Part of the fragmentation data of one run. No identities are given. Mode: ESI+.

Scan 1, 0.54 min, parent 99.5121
78.999 10
82.995 24
87.003 100
88.000 11
88.023 41
88.999 10
89.950 8
90.951 15
91.006 15
96.012 27
97.010 86
98.001 12

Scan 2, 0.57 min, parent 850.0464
155.986 3
165.944 7
175.991 6
207.923 7
210.916 4
216.952 3
227.926 8
228.910 8
232.921 4
245.938 11
247.931 3
248.918 7
318.920 4
319.936 3
359.950 5
431.940 3
543.956 4
563.969 8
591.967 3
655.982 5
675.995 5
808.000 100
809.013 10
850.045 16

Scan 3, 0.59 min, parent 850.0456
151.940 3
154.997 7
155.981 9
165.939 4
185.949 4
205.926 4
207.077 3
212.914 5
216.954 5
225.933 4
226.907 7
227.926 4
228.909 12
236.959 5
245.942 12
248.911 9
254.970 4
299.926 12
320.942 5
368.831 4
368.975 5
411.947 4
442.007 4
461.993 5
493.943 4
543.956 14
563.973 7
583.959 9
655.976 6
675.975 23
695.989 7
763.647 4
808.002 100
809.012 14
809.048 13
850.035 15

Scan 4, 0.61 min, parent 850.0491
92.033 4
155.001 5
161.025 4
175.990 4
179.985 3
208.970 3
216.951 4
225.930 4
227.935 7
228.917 8
229.922 3
230.922 6
235.974 5
239.954 4
243.938 7
245.936 7
246.916 3
247.934 10
248.914 9
253.107 4
267.995 3
299.924 4
319.939 5
337.947 3
360.934 3
523.942 4
543.979 6
563.965 4
563.998 5
583.972 4
590.445 3
675.979 22
676.976 4
808.005 100
809.002 30
850.052 14

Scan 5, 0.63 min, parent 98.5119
77.999 75
80.973 12
82.994 11
87.005 99
88.022 61
96.009 100

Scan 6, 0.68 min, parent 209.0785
83.049 7
84.961 17
85.064 9
102.969 8
109.110 9
113.060 9
113.093 7
121.064 16
123.041 4
125.049 8
127.980 8
128.953 7
136.118 8
139.109 8
144.055 10
144.972 10
145.929 6
149.092 8
151.074 9
153.039 6
162.101 11
167.044 7
167.108 4
171.021 10
175.095 15
177.038 8
187.017 11
191.067 11
191.122 10
191.165 6
192.071 10
197.128 11
200.993 14
203.208 4
204.973 13
209.077 100

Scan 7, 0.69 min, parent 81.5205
75.009 12
76.515 46
77.016 8
79.017 100

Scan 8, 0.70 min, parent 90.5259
79.018 26
79.519 3
83.500 10
85.523 10
87.004 4
88.023 100
88.525 10

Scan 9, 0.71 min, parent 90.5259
79.018 100
87.004 12
88.022 24

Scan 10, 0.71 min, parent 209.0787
81.034 12
84.962 10
85.063 11
87.048 11
88.951 7
97.997 11
105.036 11
107.930 6
109.077 7
123.083 9
132.907 10
139.113 5
147.945 9
150.088 12
157.001 7
159.948 15
162.001 7
163.069 11
166.919 7
173.008 11
173.097 12
175.117 10
184.969 18
185.990 10
186.960 14
189.961 11
191.068 18
192.071 10
193.123 12
209.082 100

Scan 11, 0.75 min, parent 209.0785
84.960 23
91.053 8
97.064 15
109.064 14
111.006 6
113.061 11
117.092 6
121.068 11
123.040 13
136.951 10
137.092 13
139.035 13
139.113 9
146.955 10
149.013 16
151.050 9
151.111 10
152.900 8
157.105 6
165.129 11
167.057 12
167.100 12
168.955 10
173.134 12
175.109 12
179.923 14
184.960 10
186.012 7
191.071 11
194.130 10
209.076 100

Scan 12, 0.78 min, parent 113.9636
81.020 14
81.998 14
90.023 12
90.947 9
95.011 3
95.051 11
96.987 7
97.067 20
113.964 100

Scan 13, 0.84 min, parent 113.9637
81.015 28
86.057 15
90.946 9
95.047 21
97.030 12
97.063 10
113.964 100

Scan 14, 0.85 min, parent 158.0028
78.023 10
79.034 11
81.069 10
82.074 13
83.051 8
88.035 9
95.084 15
97.064 11
99.046 24
99.082 35
101.059 38
106.992 100
111.081 11
113.961 20
114.939 9
116.924 8
116.976 36
117.932 36
121.104 12
122.040 12
123.084 23
123.945 9
125.003 24
125.036 10
127.049 13
128.954 76
134.987 18
139.073 9
140.992 12
141.089 38
141.958 8
142.985 10
145.940 10
153.949 16
156.093 11
158.003 38

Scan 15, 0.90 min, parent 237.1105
77.006 10
93.067 11
107.930 7
109.103 8
119.015 7
123.079 8
135.118 7
137.127 5
157.065 8
162.099 7
163.117 9
164.125 10
168.909 9
171.034 8
178.079 7
179.071 14
180.115 7
185.926 8
186.945 6
187.070 8
188.923 6
188.983 5
189.909 8
195.141 4
195.914 10
203.105 6
213.922 12
213.977 6
215.910 7
219.224 7
221.151 5
237.110 100

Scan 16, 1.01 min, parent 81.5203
76.516 100
79.020 87
79.054 22

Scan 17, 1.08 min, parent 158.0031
78.998 34
81.059 14
83.047 7
95.974 18
96.971 12
97.065 27
97.967 15
99.080 41
101.025 16
101.057 39
102.002 23
106.991 70
111.079 20
112.079 22
112.958 28
112.992 16
113.962 25
114.021 21
115.007 12
116.978 67
117.946 23
124.968 15
125.003 59
125.962 18
126.954 12
128.951 100
135.001 18
135.948 15
139.962 9
141.088 33
141.958 37
145.940 27
146.964 25
153.953 10

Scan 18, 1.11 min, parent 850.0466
132.996 5
175.989 4
205.922 3
208.927 3
212.914 10
227.925 18
245.938 4
248.914 7
299.929 7
319.936 5
359.941 3
500.903 3
543.957 4
563.958 7
583.966 3
655.971 6
675.982 10
807.998 100
809.000 13
810.000 3
850.048 13

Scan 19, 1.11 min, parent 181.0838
81.068 9
84.960 15
88.928 15
90.949 11
95.972 9
96.972 8
97.969 56
105.030 6
105.071 10
109.067 10
111.047 10
111.948 7
112.957 23
113.963 44
116.983 9
116.993 10
119.050 9
120.950 9
123.040 78
123.078 32
124.086 8
136.038 9
139.963 20
140.951 7
141.958 100
142.956 10
148.975 6
154.122 12
157.966 13
158.968 16
159.969 38
162.013 8
162.980 10
163.080 11
165.092 9
181.081 80

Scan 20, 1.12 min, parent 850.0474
162.964 4
164.956 4
167.938 4
185.949 3
225.924 4
227.926 15
228.908 3
229.913 3
232.920 5
245.936 3
248.923 3
319.932 7
357.949 3
523.958 3
543.976 4
563.970 4
655.969 4
675.987 9
808.000 100
809.008 16
850.056 9

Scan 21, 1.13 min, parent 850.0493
154.996 3
155.980 3
164.958 4
175.988 11
210.917 4
223.935 3
225.076 3
227.928 5
245.938 10
246.920 3
247.929 3
248.912 4
299.931 5
319.932 3
340.925 3
359.941 3
451.953 7
452.942 4
460.936 3
502.876 3
523.953 3
563.971 4
583.968 3
656.974 4
675.987 15
676.979 6
807.999 100
809.006 14
850.044 13

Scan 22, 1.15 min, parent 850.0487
227.926 13
230.921 3
245.935 6
299.929 3
319.940 5
320.917 5
543.963 4
563.966 5
675.987 8
808.002 100
809.008 13
810.017 3
850.048 7

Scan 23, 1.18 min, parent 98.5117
79.018 100
87.003 92
87.046 13
88.023 58
96.011 31

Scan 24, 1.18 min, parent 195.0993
76.926 42
97.992 28
107.048 29
109.102 85
113.056 37
113.964 28
121.064 38
123.043 82
123.078 23
125.019 43
135.039 16
135.077 27
137.059 27
137.100 37
139.023 19
139.075 20
151.093 35
154.969 80
157.017 55
158.954 27
159.119 48
166.031 26
170.970 34
175.068 35
177.054 33
179.069 32
179.118 35
182.981 41
184.948 32
186.995 31
192.002 28
195.098 100

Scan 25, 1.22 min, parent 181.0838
79.017 7
90.948 5
95.088 5
97.032 6
97.968 78
109.067 5
112.075 6
113.964 29
115.976 6
115.993 5
118.946 6
123.043 34
123.079 35
124.045 15
128.938 5
130.964 14
131.978 12
136.952 5
139.076 10
139.963 21
141.126 6
141.958 91
145.035 5
145.936 8
147.084 7
149.054 6
155.078 8
157.972 7
158.961 7
159.970 44
162.094 6
163.050 6
163.076 10
165.112 7
168.088 7
181.083 100

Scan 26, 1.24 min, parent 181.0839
95.087 9
95.972 7
97.970 62
99.938 6
100.932 13
112.959 14
113.961 15
117.004 7
117.956 10
121.109 6
122.923 7
123.040 25
123.079 53
123.114 10
129.978 8
130.969 9
136.123 8
139.009 6
139.959 15
140.899 7
140.948 8
140.969 9
141.957 63
141.982 7
147.970 8
153.019 8
153.997 8
157.085 8
159.086 6
159.971 38
163.939 7
165.093 13
167.047 8
171.036 10
175.981 7
181.085 100

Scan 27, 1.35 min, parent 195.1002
80.940 11
81.068 12
84.962 30
85.032 21
85.964 18
86.062 17
88.945 11
97.100 29
99.046 15
107.049 41
109.957 20
113.962 18
123.044 44
123.084 14
132.039 18
134.941 17
135.053 35
135.080 21
138.101 16
139.075 17
139.092 27
140.004 9
151.095 14
151.963 16
153.116 16
154.121 19
154.972 16
159.115 9
161.061 15
162.054 18
166.988 31
170.968 12
171.970 18
178.924 17
179.087 19
195.098 100

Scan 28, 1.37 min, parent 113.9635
87.047 17
91.024 16
95.013 15
100.941 30
113.964 100

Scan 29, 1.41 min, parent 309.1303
81.068 12
87.043 12
95.086 11
109.102 11
121.014 12
122.020 13
132.927 11
133.084 10
145.977 14
147.037 11
151.981 14
155.017 12
156.092 10
161.014 12
163.073 11
172.107 12
172.971 10
177.010 11
179.070 10
182.872 14
195.028 14
198.841 17
205.105 22
221.990 10
222.104 12
239.128 18
241.863 10
244.933 12
250.227 10
255.211 11
262.951 13
268.025 13
272.966 14
307.157 11
307.215 12
309.130 100

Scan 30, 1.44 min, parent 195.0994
82.932 30
84.961 20
89.060 16
95.088 20
107.051 21
115.998 18
116.975 16
118.952 23
123.045 36
123.093 16
127.040 20
133.085 16
133.975 18
134.097 17
135.047 43
136.930 17
137.062 22
137.102 34
138.095 16
138.952 22
139.087 17
140.995 19
150.090 17
152.007 25
153.087 29
155.003 18
163.024 25
168.019 20
170.969 17
176.969 18
177.077 20
179.092 22
181.124 18
184.959 20
193.132 17
195.099 100

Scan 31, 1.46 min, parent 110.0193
77.000 3
77.999 34
79.017 27
82.997 11
86.006 13
87.004 100
88.023 31
90.006 8
95.010 6
96.010 46
97.028 19
99.950 6
100.032 4
106.016 3

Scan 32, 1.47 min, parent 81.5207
75.015 20
76.514 47
79.018 100
79.055 14

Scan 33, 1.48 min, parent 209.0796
83.083 14
84.959 13
94.015 8
107.004 23
119.084 15
121.989 19
125.989 21
133.100 14
135.067 8
147.111 13
149.091 16
149.177 5
156.999 11
159.052 14
160.057 13
166.091 18
166.983 7
175.116 15
178.077 14
181.035 14
184.980 14
191.109 9
191.179 14
200.084 7
209.077 100

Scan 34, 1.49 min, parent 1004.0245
84.946 6
84.961 8
149.945 8
187.006 6
240.091 9
248.915 9
259.953 8
320.824 8
321.902 8
322.948 6
325.055 7
340.816 6
347.805 9
359.445 8
484.792 10
499.749 6
517.391 7
529.799 6
541.017 5
546.739 5
619.906 8
774.722 6
779.758 6
785.857 6
819.010 6
825.281 5
825.946 7
832.323 6
847.709 9
852.632 9
862.818 9
901.995 8
943.816 7
943.992 100
944.066 9
945.009 24

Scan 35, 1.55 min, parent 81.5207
76.514 30
79.016 100

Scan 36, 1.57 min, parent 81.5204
76.515 100
77.015 24
79.018 67
79.519 10

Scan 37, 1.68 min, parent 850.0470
107.980 3
212.917 6
225.930 6
227.928 11
228.914 4
232.923 5
245.936 8
248.921 7
317.934 5
319.936 6
339.945 3
359.954 4
440.861 3
451.952 5
471.955 3
516.772 3
523.955 4
531.990 3
655.978 9
675.994 7
807.939 7
808.000 100
808.997 11
850.043 14

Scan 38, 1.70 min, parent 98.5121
77.001 12
77.998 14
79.016 14
81.066 5
83.085 12
84.960 8
87.005 100
88.023 41
96.071 13

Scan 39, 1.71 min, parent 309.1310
101.058 9
105.069 7
121.009 8
123.078 10
123.118 8
125.130 9
137.008 8
153.000 8
155.016 5
158.930 5
162.002 9
164.038 5
169.044 6
194.937 10
196.994 7
218.029 10
220.889 6
224.121 5
226.947 7
227.959 4
230.143 7
233.150 9
240.121 17
242.862 6
243.122 10
246.208 8
247.013 7
249.145 6
267.818 7
270.924 11
275.273 6
284.933 9
286.072 4
289.708 7
307.196 15
309.131 100

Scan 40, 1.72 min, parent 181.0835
81.961 6
86.058 4
89.941 5
95.973 8
97.969 26
98.074 6
100.935 10
105.069 5
107.084 7
111.963 7
112.956 8
113.964 39
114.967 6
121.068 6
123.041 30
123.079 44
125.062 7
130.046 5
130.965 5
136.111 7
137.089 5
139.964 14
140.096 5
140.963 12
141.960 65
145.086 5
147.085 7
157.972 5
159.969 54
162.090 8
164.044 5
165.060 5
165.087 5
170.045 7
176.983 5
181.082 100

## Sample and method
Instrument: maXis
This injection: method: maXis; run type: blank
Dataset: UCSF E lenta cultures of 30 isolates
Tags: culture
Accession: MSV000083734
